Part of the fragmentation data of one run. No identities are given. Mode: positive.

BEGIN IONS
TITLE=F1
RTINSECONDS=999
937.2 999
END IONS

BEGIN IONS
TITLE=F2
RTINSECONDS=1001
578.5 999
712.5 999
END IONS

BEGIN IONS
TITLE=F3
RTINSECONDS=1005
428.0 500
432.6 500
439.5 500
440.3 500
454.0 999
454.2 500
454.4 500
481.7 500
514.3 500
526.0 999
END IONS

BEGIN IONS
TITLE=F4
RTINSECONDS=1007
439.0 999
469.7 999
END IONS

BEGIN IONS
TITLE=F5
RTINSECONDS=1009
417.1 999
462.0 999
529.8 999
END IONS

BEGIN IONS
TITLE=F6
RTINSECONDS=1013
409.2 500
439.4 999
440.3 500
441.8 500
444.2 500
453.5 999
454.4 500
467.8 500
485.8 500
691.9 999
END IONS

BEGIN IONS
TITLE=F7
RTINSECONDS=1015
438.8 999
467.8 999
517.2 999
END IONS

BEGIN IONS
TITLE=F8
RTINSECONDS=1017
509.6 999
605.6 999
END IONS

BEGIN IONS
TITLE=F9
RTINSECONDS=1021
426.2 999
454.0 999
454.3 999
497.3 999
693.0 999
738.1 999
754.2 999
767.2 999
END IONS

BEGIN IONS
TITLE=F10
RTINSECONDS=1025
465.1 999
496.5 999
514.6 999
END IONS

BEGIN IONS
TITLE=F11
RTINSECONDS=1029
425.0 500
426.4 500
439.7 500
453.5 999
454.4 500
481.7 500
546.5 500
574.2 500
END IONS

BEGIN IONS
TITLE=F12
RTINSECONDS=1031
436.9 999
468.1 999
468.6 999
979.5 999
END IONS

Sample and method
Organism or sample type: Mus musculus
Mass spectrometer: ABI Sciex 4000 QTrap
Preparation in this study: Bligh and Dyer lipid extraction from 50 µg cell protein with PC and PE internal standards; reversed-phase C18 ( Acquity BEH) LC on ABI Sciex 4000 QTrap with neutral loss, precursor ion scan and MRM.
Material: cultured mouse embryonic fibroblasts
Method: reversed phase, PE detection
Run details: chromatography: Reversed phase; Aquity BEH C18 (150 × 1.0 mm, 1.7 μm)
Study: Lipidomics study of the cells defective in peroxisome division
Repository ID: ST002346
